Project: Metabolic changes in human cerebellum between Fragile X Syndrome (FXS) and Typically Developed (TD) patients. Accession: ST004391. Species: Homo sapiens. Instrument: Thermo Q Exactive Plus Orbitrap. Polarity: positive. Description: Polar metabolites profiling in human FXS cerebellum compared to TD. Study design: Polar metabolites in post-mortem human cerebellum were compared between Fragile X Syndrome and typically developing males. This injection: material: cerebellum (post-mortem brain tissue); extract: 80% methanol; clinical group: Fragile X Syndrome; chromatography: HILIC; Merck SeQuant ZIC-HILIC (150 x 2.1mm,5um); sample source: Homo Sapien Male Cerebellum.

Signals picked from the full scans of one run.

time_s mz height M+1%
455 88.079 3.6e4 -
455 84.045 3.5e4 -
455 304.096 3.4e4 -
455 124.041 3.4e4 -
455 256.090 2.6e4 -
457 275.135 9.6e4 -
457 248.113 4.2e4 -
457 100.051 2.5e4 -
457 164.107 2.5e4 -
457 149.060 2.0e4 -
457 144.066 1.5e4 -
457 97.085 1.5e4 -
458 234.108 9.4e4 -
458 285.200 3.3e4 -
458 195.088 2.1e4 -
458 229.236 2.1e4 -
458 74.091 1.8e4 -
460 337.160 5.1e4 -
460 280.032 4.1e4 -
460 114.980 3.2e4 -
460 176.128 2.7e4 -
460 230.175 2.2e4 -
460 204.087 2.1e4 -
460 186.087 2.0e4 -
461 233.063 1.5e5 -
461 230.113 8.4e4 -
461 134.081 4.9e4 -
461 314.084 3.7e4 -
461 160.901 3.2e4 -
461 122.071 3.1e4 -
461 308.279 1.9e4 -
463 274.092 1.4e5 -
463 128.954 1.1e5 -
463 163.071 6.1e4 -
463 78.956 2.6e4 -
463 141.102 2.4e4 -
463 351.158 2.3e4 -
464 260.172 1.9e5 -
464 144.927 9.4e4 -
464 191.103 9.0e4 -
